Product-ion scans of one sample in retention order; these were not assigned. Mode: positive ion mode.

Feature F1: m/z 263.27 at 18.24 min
132.1322 (100), 245.1954 (15), 146.1550 (3)

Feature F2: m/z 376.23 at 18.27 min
359.1994 (100), 358.3170 (42), 157.0348 (42), 341.1702 (30), 99.0632 (27), 316.2813 (12), 113.0610 (11), 299.1852 (9), 115.1252 (8), 301.0937 (7), 109.0728 (6), 169.1549 (6), 215.2181 (6), 123.1179 (5), 313.1509 (5), 317.1017 (5), 153.1016 (5), 101.1389 (5), 171.1624 (5), 141.0692 (5), 289.1823 (5), 111.0757 (4)

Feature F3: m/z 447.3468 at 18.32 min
290.1655 (100), 141.1303 (90), 289.2049 (60), 142.1170 (59), 85.0948 (35), 308.1869 (30), 431.2580 (26), 99.0850 (24), 307.1333 (23), 430.4542 (21), 318.1747 (9), 148.9749 (9), 413.2557 (8), 288.3365 (7), 403.1453 (6), 169.0703 (6), 371.2255 (5), 113.1232 (5), 439.7194 (5), 388.3003 (5), 109.0592 (5), 115.1108 (4)

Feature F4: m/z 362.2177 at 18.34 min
345.1566 (100), 344.1534 (41), 99.0435 (18), 101.0565 (13), 113.0275 (12), 327.2722 (12), 97.1359 (11), 156.9938 (11), 302.1997 (8), 123.1457 (7), 232.2025 (6), 299.0492 (6), 111.1359 (6), 115.1080 (6), 317.1627 (5), 181.1483 (5), 215.1618 (5), 179.1814 (4), 285.1896 (4), 141.1672 (4), 155.1667 (4), 125.1069 (4)

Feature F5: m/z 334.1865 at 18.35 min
317.1237 (100), 316.1901 (79), 101.1126 (30), 115.0290 (26), 299.0435 (22), 99.1315 (22), 169.0977 (22), 204.2518 (19), 149.0342 (17), 274.2900 (17), 123.1535 (16), 157.1443 (16), 109.1106 (13), 215.2147 (12), 167.0611 (10), 131.1305 (10), 283.0388 (10), 127.0713 (10), 276.2604 (9), 125.1417 (9), 193.2369 (9), 288.3406 (8)

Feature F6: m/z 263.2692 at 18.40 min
132.1383 (100), 245.1537 (4)

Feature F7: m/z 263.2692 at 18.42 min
132.1488 (100), 245.1820 (15)

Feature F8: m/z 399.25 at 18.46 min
299.1162 (100), 199.0453 (14), 399.2510 (12), 381.2357 (7)

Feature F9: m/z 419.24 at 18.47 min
401.4154 (100), 275.2516 (68), 127.1047 (44), 402.2573 (36), 359.1187 (19), 363.2093 (18), 293.2132 (17), 373.2578 (16), 149.1028 (13), 361.2466 (12), 383.3503 (12), 289.2537 (10), 375.1833 (10), 261.2076 (7), 410.6820 (7), 331.2910 (7), 305.0923 (6), 279.2162 (6), 384.2694 (6), 123.1564 (5), 195.0727 (5), 357.3519 (5)

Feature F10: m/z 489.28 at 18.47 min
335.1160 (100), 149.0235 (90), 133.0864 (60), 181.0840 (52), 317.1077 (45), 222.9915 (43), 109.1004 (42), 95.0852 (40), 149.0960 (38), 424.9442 (35), 247.8299 (32), 197.0795 (32), 155.1190 (31), 99.0431 (28), 315.0594 (28), 97.0643 (27), 99.9440 (27)

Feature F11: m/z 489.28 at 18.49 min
471.4305 (100), 480.8296 (82), 472.3512 (58), 429.1908 (32), 481.5067 (20), 401.1992 (19), 289.2726 (15), 453.4409 (14), 431.3140 (14), 359.2300 (13), 470.3695 (13), 317.2447 (12), 445.3735 (11), 377.2466 (10), 454.3036 (9), 271.1848 (9), 443.4496 (8), 415.2728 (8), 433.3600 (8), 328.3265 (8), 341.1906 (8), 255.2236 (7)

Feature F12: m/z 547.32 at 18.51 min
529.5865 (100), 530.4370 (47), 487.2923 (24), 417.2531 (23), 489.2519 (22), 459.3258 (17), 528.7241 (14), 511.4279 (10), 379.2213 (10), 361.2526 (9), 503.4496 (8), 512.3519 (7), 415.2477 (7), 538.7366 (7), 501.5021 (6), 473.3445 (6), 305.2103 (5), 471.3005 (5), 133.1365 (5), 443.3571 (5), 289.2799 (5), 427.2974 (5)

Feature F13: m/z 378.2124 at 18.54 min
378.2169 (100), 360.2911 (39), 361.2051 (34), 99.0796 (22), 115.0584 (21), 113.0961 (16), 141.0602 (14), 248.0791 (14), 157.1071 (12), 111.1401 (11), 343.2986 (10), 318.1991 (9), 109.1385 (7), 125.1314 (6), 142.1258 (6), 136.9250 (6), 319.8913 (5), 155.1169 (5), 231.1451 (5), 159.0412 (5), 290.1904 (4), 333.2503 (3)

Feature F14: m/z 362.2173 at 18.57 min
345.1603 (100), 344.3093 (45), 99.0952 (25), 97.0881 (17), 157.0492 (15), 113.1229 (14), 101.0780 (11), 123.0774 (10), 327.1648 (10), 115.1387 (9), 302.1596 (9), 132.1485 (8), 285.2029 (7), 109.1062 (6), 181.1216 (6), 232.0235 (6), 141.0748 (6), 326.1689 (5), 299.2128 (5), 215.1687 (5), 211.0518 (4), 133.1557 (4)

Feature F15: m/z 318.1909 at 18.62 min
301.1629 (100), 157.0567 (31), 300.3707 (19), 99.0668 (19), 283.1068 (12), 97.1366 (12), 169.1514 (11), 243.0932 (7), 127.0891 (7), 113.0805 (6), 101.1302 (6), 123.0910 (5), 115.0928 (5), 155.1447 (4), 111.1462 (4), 165.1787 (4), 141.1518 (4), 125.0985 (4), 258.1419 (3), 290.2986 (3), 255.0515 (3), 183.1884 (3)

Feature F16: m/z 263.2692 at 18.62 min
132.1383 (100), 245.1530 (4)

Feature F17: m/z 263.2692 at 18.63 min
132.1030 (100), 245.1431 (15)

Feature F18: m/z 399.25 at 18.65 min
299.1341 (100), 199.0724 (16), 381.3073 (7)

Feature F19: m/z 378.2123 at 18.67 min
360.1785 (100), 361.1870 (63), 99.0949 (50), 123.0645 (40), 157.1068 (36), 113.0780 (32), 141.1436 (31), 110.9748 (29), 248.1708 (25), 318.2133 (25), 101.0682 (23), 343.3271 (14), 137.1353 (13), 95.0872 (10), 311.2483 (9), 334.2513 (9), 220.2065 (8), 153.1499 (8), 109.1334 (8), 279.2402 (7), 231.1745 (7), 185.1986 (7)

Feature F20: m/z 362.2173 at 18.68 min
345.1813 (100), 344.3252 (35), 99.1125 (19), 113.1136 (14), 157.0926 (12), 302.1688 (8), 123.1004 (7), 115.1098 (6), 243.2387 (6), 215.1653 (6), 327.2230 (6), 232.1492 (5), 137.1346 (5), 326.3360 (5), 132.1596 (4), 141.0900 (4), 298.6913 (4), 236.1826 (4), 317.2849 (4), 295.2245 (3), 334.2584 (3), 304.3411 (3)

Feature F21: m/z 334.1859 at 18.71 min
317.1468 (100), 316.2971 (89), 97.0901 (34), 299.2422 (31), 157.0356 (31), 169.1710 (30), 274.2673 (26), 113.1195 (23), 99.0746 (22), 109.1287 (18), 123.0883 (18), 171.1917 (18), 215.1724 (16), 276.2648 (16), 225.2436 (12), 204.1207 (12), 149.1161 (11), 167.1461 (11), 272.2611 (10), 164.9805 (9), 183.1241 (9), 111.1340 (8)

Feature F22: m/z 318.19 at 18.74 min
301.1297 (100), 157.0196 (28), 99.1024 (20), 97.0775 (17), 300.2325 (15), 283.1006 (13), 113.0435 (10), 169.0962 (9), 243.0578 (9), 109.0693 (7), 101.0835 (7), 125.0834 (6), 127.1290 (6), 141.0575 (5), 115.0368 (5), 203.0498 (5), 123.1624 (5), 111.0728 (5), 155.0007 (5), 241.1600 (5), 258.0598 (4), 299.2939 (3)

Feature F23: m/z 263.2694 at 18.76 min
132.1384 (100), 245.1532 (4)

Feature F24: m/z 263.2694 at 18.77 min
132.1402 (100), 245.1931 (16)

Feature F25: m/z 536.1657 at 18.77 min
281.0514 (100), 299.0621 (74), 415.0372 (54), 149.0451 (48), 344.9770 (18), 341.0185 (15), 221.0848 (15), 147.0659 (13), 326.9662 (12), 359.0290 (12), 223.0639 (11), 167.0556 (6), 239.0953 (4), 225.0434 (3), 503.1081 (3), 355.0705 (3)

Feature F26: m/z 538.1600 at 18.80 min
283.0484 (100), 417.0349 (93), 281.0514 (82), 301.0590 (74), 149.0450 (71), 299.0619 (64), 282.0514 (37), 300.0630 (26), 346.9746 (22), 151.0417 (22), 419.8524 (21), 343.0152 (21), 147.0659 (19), 478.8665 (19), 328.9638 (15), 221.0847 (15), 361.0266 (14), 415.0373 (13), 416.0353 (13), 344.9766 (11), 150.0436 (10), 223.0678 (10)

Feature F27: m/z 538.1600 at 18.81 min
521.1273 (100), 505.1090 (38), 283.0374 (8), 281.0650 (7), 282.0997 (3)

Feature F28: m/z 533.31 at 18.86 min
515.3696 (100), 524.9427 (74), 516.3911 (39), 475.3087 (35), 473.2380 (35), 403.2888 (20), 498.3537 (17), 497.3212 (13), 459.0696 (12), 445.2787 (12), 457.3563 (11), 487.3991 (10), 343.2563 (9), 345.2450 (8), 273.3040 (8), 347.3742 (8), 327.2943 (7), 329.1935 (7), 387.2867 (7), 489.3704 (7), 311.1747 (6), 346.3600 (6)

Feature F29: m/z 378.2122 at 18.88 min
361.2531 (100), 360.2061 (96), 99.0499 (58), 113.0754 (40), 123.1040 (32), 248.2621 (31), 97.0771 (30), 115.1553 (28), 157.1351 (26), 142.1352 (18), 101.1159 (18), 141.1303 (18), 95.1227 (17), 343.2162 (15), 159.2039 (15), 336.2543 (13), 155.1369 (13), 318.2319 (13), 137.1652 (13), 327.2358 (10), 350.3523 (10), 369.1111 (10)

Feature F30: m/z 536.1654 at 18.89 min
281.0513 (100), 299.0620 (78), 415.0371 (53), 149.0450 (49), 344.9768 (16), 341.0183 (15), 147.0658 (14), 221.0846 (13), 359.0289 (13), 326.9662 (11), 223.0639 (10), 167.0555 (5), 239.0955 (5), 225.0441 (3)

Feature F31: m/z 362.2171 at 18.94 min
345.2074 (100), 344.2894 (37), 113.0248 (16), 157.1599 (14), 327.2753 (9), 123.1380 (9), 141.1634 (6), 181.2307 (6), 215.2182 (6), 232.2812 (6), 299.2428 (5), 311.2480 (4), 115.1242 (4), 326.3671 (4), 257.2778 (4), 135.1484 (4), 334.3336 (3), 93.1283 (3), 133.1582 (3), 303.2260 (3)

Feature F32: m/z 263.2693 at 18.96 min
132.1383 (100), 245.1535 (3)

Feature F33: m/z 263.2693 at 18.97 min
132.1010 (100), 245.2419 (15)

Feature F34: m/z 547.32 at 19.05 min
529.3671 (100), 530.3422 (52), 487.3171 (20), 417.2212 (19), 459.3182 (13), 489.2949 (12), 512.3727 (11), 503.2514 (8), 361.1517 (8), 501.4895 (7), 471.3519 (7), 123.1219 (6), 485.4191 (6), 473.3858 (6), 511.2317 (5), 433.3924 (5), 305.2217 (5), 357.3046 (5), 415.3452 (5), 379.3401 (5), 289.2813 (5), 538.9263 (4)

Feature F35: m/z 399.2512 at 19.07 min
299.1759 (100), 199.0581 (16), 381.3193 (8)

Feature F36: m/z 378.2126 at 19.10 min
361.1402 (100), 360.2537 (84), 99.0573 (54), 97.0595 (39), 111.1232 (34), 113.0970 (34), 248.2289 (30), 141.0880 (28), 157.1414 (28), 343.2687 (28), 123.0343 (27), 101.1240 (21), 159.1434 (17), 290.3117 (17), 139.1110 (14), 84.9994 (14), 131.0680 (12), 319.1982 (12), 246.1709 (12), 121.1533 (11), 363.2567 (10), 336.2050 (9)

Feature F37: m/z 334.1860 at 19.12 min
317.1396 (100), 316.2444 (84), 215.1852 (33), 169.1101 (28), 113.1367 (24), 299.2084 (21), 171.1688 (20), 157.1228 (17), 123.1541 (14), 115.1069 (13), 167.0480 (12), 149.0714 (11), 109.0123 (10), 274.2680 (10), 125.1469 (10), 164.9744 (10), 99.1303 (10), 289.1006 (8), 237.1669 (8), 187.1567 (8), 246.0820 (8), 276.1659 (8)

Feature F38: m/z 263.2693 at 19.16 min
132.1383 (100)

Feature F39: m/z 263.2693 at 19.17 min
132.1237 (100), 245.1907 (18)

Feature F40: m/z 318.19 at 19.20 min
301.1165 (100), 157.0347 (34), 300.3556 (23), 99.0328 (22), 97.0508 (14), 283.1116 (10), 169.1481 (9), 109.1034 (8), 113.0930 (7), 115.1194 (6), 125.0487 (5), 154.9642 (5), 243.1836 (5), 101.1340 (5), 123.1337 (5), 143.1017 (4), 95.0578 (4), 165.1369 (4), 111.0824 (4), 203.1345 (4), 241.2431 (3), 255.1987 (3)

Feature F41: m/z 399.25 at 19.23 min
299.1273 (100), 199.0423 (15), 399.2505 (12), 381.2631 (8)

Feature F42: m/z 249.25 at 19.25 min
132.1367 (100), 118.1330 (28), 231.1440 (24), 189.1447 (5), 207.1153 (5), 203.1436 (4), 187.1943 (3), 191.1151 (3)

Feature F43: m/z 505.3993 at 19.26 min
505.3954 (100), 487.3793 (36), 445.2238 (11), 488.2985 (10), 496.7848 (8), 447.2381 (7), 417.3765 (5), 429.3698 (4), 469.4316 (4), 459.2268 (4), 443.4373 (4), 461.3379 (3), 431.3118 (3), 375.2126 (3), 460.5387 (3), 446.1756 (3), 391.2390 (2), 470.3371 (2), 433.4380 (2), 365.1703 (2), 405.3880 (2), 376.0912 (2)

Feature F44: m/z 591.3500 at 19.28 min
573.5109 (100), 574.4144 (64), 531.2877 (33), 461.2911 (31), 533.4191 (27), 503.3330 (16), 547.2050 (15), 556.4514 (14), 555.4769 (14), 405.1096 (13), 517.3034 (12), 572.7917 (10), 582.1856 (9), 515.3689 (7), 435.3242 (7), 403.2848 (7), 417.2237 (7), 477.3698 (6), 291.3132 (6), 545.4011 (6), 347.3520 (6), 401.4652 (6)

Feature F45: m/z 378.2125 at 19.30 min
360.2148 (100), 361.1186 (73), 99.0715 (43), 157.0781 (31), 111.0940 (29), 97.1188 (27), 115.0517 (25), 141.0865 (25), 343.1915 (22), 123.1615 (17), 113.1546 (17), 248.2263 (17), 101.0573 (16), 318.2221 (14), 95.1259 (13), 195.2185 (11), 155.0933 (10), 342.2264 (10), 121.0381 (10), 137.0734 (9), 286.9760 (9), 246.1362 (9)

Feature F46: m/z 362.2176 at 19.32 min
345.1938 (100), 344.2901 (34), 99.0624 (20), 113.0853 (14), 97.1063 (13), 157.1697 (13), 302.2118 (10), 101.1233 (10), 327.2555 (9), 260.2953 (6), 115.0845 (6), 318.2625 (4), 141.1046 (4), 343.4135 (4), 316.3749 (4), 232.2622 (4), 326.3336 (4), 181.1219 (4), 191.1049 (3), 215.1470 (3), 319.2559 (3), 295.3384 (3)

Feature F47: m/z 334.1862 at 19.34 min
317.2674 (100), 316.2697 (62), 101.0331 (37), 171.1415 (30), 215.1231 (27), 149.1596 (24), 169.1595 (20), 113.0506 (18), 109.1320 (17), 157.1853 (17), 111.0656 (15), 274.1984 (15), 123.1301 (14), 167.2088 (14), 187.2155 (13), 299.2758 (12), 99.1295 (12), 288.2758 (8), 276.2868 (7), 204.2114 (7), 292.0037 (7), 257.2329 (7)

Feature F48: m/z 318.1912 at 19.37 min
301.1355 (100), 156.9943 (31), 300.3524 (22), 97.1274 (17), 169.0877 (11), 283.1931 (9), 242.9805 (7), 113.1024 (7), 123.1423 (6), 125.1478 (5), 155.0768 (5), 111.1208 (5), 127.1248 (5), 141.1446 (4), 165.1394 (4), 183.1807 (4)

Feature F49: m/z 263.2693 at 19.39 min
132.1384 (100), 104.9923 (4), 245.1534 (3)

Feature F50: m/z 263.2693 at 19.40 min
132.1248 (100), 245.1808 (15)

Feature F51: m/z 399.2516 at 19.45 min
199.0732 (100), 299.1621 (22), 143.0105 (21), 101.0960 (14), 98.9841 (10), 381.3156 (9), 213.0547 (9), 267.1204 (7), 125.0000 (5), 123.0416 (5), 243.1000 (4), 195.0997 (3), 353.3206 (3), 296.2943 (3)

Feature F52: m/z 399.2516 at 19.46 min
299.1316 (100), 199.0416 (16), 381.2893 (9)

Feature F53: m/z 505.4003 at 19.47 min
487.4045 (100), 488.2890 (37), 445.3232 (31), 447.2761 (25), 469.4478 (23), 417.3109 (18), 497.1532 (16), 443.3638 (11), 375.2079 (10), 459.2812 (9), 486.5785 (9), 470.2543 (8), 496.3729 (7), 428.2010 (7), 405.3031 (7), 361.2637 (7), 319.2305 (7), 123.0406 (7), 329.1821 (5), 249.0619 (5), 391.1802 (5), 321.2708 (5)

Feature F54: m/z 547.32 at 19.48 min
305.1385 (100), 193.0132 (8), 133.0862 (8), 120.9953 (4), 109.1019 (3)

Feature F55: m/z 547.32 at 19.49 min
305.1698 (100), 435.2651 (57), 529.5568 (56), 530.3681 (52), 528.9177 (36), 417.1799 (28), 323.1638 (19), 489.2118 (16), 487.2815 (15), 459.2613 (12), 361.0720 (11), 503.2493 (10), 511.4357 (9), 512.3317 (9), 485.4111 (9), 359.2574 (7), 538.4025 (6), 473.2646 (6), 501.4352 (6), 379.3083 (6), 389.3125 (5), 415.2938 (5)

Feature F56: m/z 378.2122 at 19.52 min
360.1910 (100), 361.1827 (70), 99.1245 (43), 115.1267 (37), 123.0897 (34), 141.1318 (32), 248.1965 (29), 157.1624 (28), 113.1158 (28), 317.9593 (22), 111.0826 (21), 343.2809 (21), 95.1209 (12), 342.3697 (12), 315.2025 (11), 151.0944 (10), 131.1301 (9), 333.2593 (9), 302.0919 (9), 290.2617 (9), 350.3396 (8), 336.2682 (8)

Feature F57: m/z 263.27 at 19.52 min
132.1383 (100), 245.1536 (3)

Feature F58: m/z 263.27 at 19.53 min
132.1255 (100), 245.1216 (14)

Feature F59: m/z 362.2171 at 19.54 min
345.1701 (100), 344.1505 (39), 99.0548 (19), 157.0442 (13), 113.0576 (12), 97.0881 (11), 123.0784 (8), 327.1793 (7), 101.1286 (6), 115.1372 (6), 132.1310 (6), 111.1270 (6), 302.2342 (5), 232.1356 (5), 334.1811 (5), 243.1828 (5), 305.1166 (4), 303.1447 (4), 260.1457 (4), 326.1802 (4), 95.0865 (4), 181.2144 (4)

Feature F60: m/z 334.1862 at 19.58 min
317.1931 (100), 316.2662 (86), 299.2202 (38), 101.1015 (33), 169.0722 (32), 97.1316 (31), 115.0821 (28), 99.0231 (26), 171.1969 (23), 215.1556 (22), 113.1380 (21), 157.0614 (19), 274.3261 (18), 257.1343 (17), 109.1422 (17), 111.0756 (16), 204.1278 (16), 166.9464 (13), 246.2061 (12), 141.0586 (11), 203.2294 (10), 149.0750 (9)

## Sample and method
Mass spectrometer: LTQ Velos ETD
Study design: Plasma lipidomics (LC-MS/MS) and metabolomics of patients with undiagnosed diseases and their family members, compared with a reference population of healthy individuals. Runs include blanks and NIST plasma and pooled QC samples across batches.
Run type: blank
Method: LC-MS/MS lipidomics, positive mode
Dataset: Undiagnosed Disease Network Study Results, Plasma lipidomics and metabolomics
